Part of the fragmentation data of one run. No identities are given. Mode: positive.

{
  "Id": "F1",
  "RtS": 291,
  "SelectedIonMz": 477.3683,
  "mzs": [458.4191, 419.3171, 325.3085, 59.0631, 149.0224, 339.3286, 477.3674, 174.1467, 275.1621, 458.3441, 293.1783],
  "intensities": [100, 26, 26, 19, 15, 10, 9, 6, 5, 3, 3]
}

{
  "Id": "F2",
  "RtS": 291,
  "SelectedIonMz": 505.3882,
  "mzs": [458.4201, 419.3148, 325.3091, 505.3903, 477.3792, 339.3432, 174.1495, 445.3686, 417.3814, 339.3249, 149.0224],
  "intensities": [100, 26, 26, 19, 18, 10, 6, 5, 4, 4, 4]
}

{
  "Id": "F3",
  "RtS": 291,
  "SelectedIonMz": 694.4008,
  "mzs": [687.5458, 184.0731, 579.5325, 694.4026, 458.4247, 74.0973],
  "intensities": [100, 54, 19, 15, 11, 4]
}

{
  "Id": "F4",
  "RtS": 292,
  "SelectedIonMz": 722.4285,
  "mzs": [722.4335, 687.5452, 579.5359, 694.4022, 102.1282, 184.0733, 621.3167, 458.4216, 694.5495, 694.5195],
  "intensities": [100, 88, 36, 21, 20, 16, 9, 8, 6, 4]
}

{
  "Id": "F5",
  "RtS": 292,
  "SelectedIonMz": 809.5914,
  "mzs": [780.5566, 798.5701, 184.0731, 809.5973, 722.4334, 391.2848],
  "intensities": [100, 82, 21, 8, 6, 5]
}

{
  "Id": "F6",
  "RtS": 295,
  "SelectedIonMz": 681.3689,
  "mzs": [621.3123, 681.3702, 565.2480, 509.1833, 638.3390, 453.1215],
  "intensities": [100, 31, 25, 18, 4, 3]
}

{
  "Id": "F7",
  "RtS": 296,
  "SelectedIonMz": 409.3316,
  "mzs": [149.0228, 409.3324, 150.0254, 392.2902, 167.0332, 151.0746, 165.0900, 177.0893, 168.0337, 391.3307, 71.0859, 280.1659, 179.1053, 195.1213, 293.2127, 321.2408, 57.0717, 59.0612, 237.1539, 251.1652, 279.1600, 163.0740, 191.1051, 279.1934, 307.2299, 247.1721, 205.1235, 233.1526],
  "intensities": [100, 79, 51, 49, 16, 10, 10, 8, 7, 5, 5, 5, 5, 5, 5, 5, 5, 4, 4, 4, 4, 4, 4, 4, 3, 3, 3, 3]
}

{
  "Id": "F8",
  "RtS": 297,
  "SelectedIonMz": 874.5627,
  "mzs": [445.3683, 428.3669, 445.2505, 417.3719, 427.3582, 307.3004, 289.2880, 409.3343, 399.3656],
  "intensities": [100, 11, 10, 10, 9, 7, 5, 3, 3]
}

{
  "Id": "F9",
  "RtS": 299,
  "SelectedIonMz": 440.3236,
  "mzs": [301.1444, 149.0211, 433.3339, 367.2643, 366.2532, 433.3102, 384.3385, 366.2758, 337.2188, 284.2908, 416.2184, 203.1266, 293.1731, 307.1884, 87.0445, 423.2484, 384.3120, 275.1663, 366.3887, 366.2108, 366.3289, 233.1709, 231.1664, 155.0698, 279.0937, 313.1617, 416.2549, 175.1279],
  "intensities": [100, 58, 47, 36, 29, 22, 19, 15, 11, 10, 9, 9, 8, 8, 8, 8, 8, 7, 7, 7, 7, 6, 6, 6, 6, 5, 5, 5]
}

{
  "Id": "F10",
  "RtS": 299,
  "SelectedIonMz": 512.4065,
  "mzs": [301.1417, 367.2725, 433.3328, 366.2617, 440.2827, 440.3231, 512.4026, 384.3326, 149.0231, 366.3774, 301.1715, 307.1991, 302.1500, 384.3527, 407.3492, 125.0615, 440.3015, 384.2888, 279.0915, 389.3410, 433.3691, 375.3142, 435.3340, 337.2202, 175.1348, 440.2496, 85.0294, 384.2623],
  "intensities": [100, 82, 70, 56, 39, 32, 30, 30, 25, 24, 20, 20, 18, 18, 18, 16, 16, 16, 15, 12, 12, 12, 11, 10, 10, 9, 9, 9]
}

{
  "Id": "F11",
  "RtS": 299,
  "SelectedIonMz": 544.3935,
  "mzs": [512.4683, 544.3998, 301.1416, 433.3341, 440.3065, 384.3406, 512.3395, 367.2700, 327.1956, 440.2748, 512.4088, 366.2593, 337.2193, 417.3433, 407.3575, 366.2823, 435.3385, 435.3569, 433.3947, 495.4195, 421.3603, 149.0192],
  "intensities": [100, 39, 24, 24, 18, 13, 13, 12, 9, 7, 7, 7, 5, 5, 5, 5, 5, 5, 4, 4, 3, 3]
}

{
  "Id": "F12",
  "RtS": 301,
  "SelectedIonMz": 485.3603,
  "mzs": [458.4212, 485.3626, 354.3729, 174.1480, 446.3747, 325.3118, 428.3882, 156.1373, 415.2519, 165.0896],
  "intensities": [100, 24, 21, 17, 17, 16, 11, 4, 4, 3]
}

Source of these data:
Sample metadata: run type: pooled QC; method: QTOF positive mode
Project: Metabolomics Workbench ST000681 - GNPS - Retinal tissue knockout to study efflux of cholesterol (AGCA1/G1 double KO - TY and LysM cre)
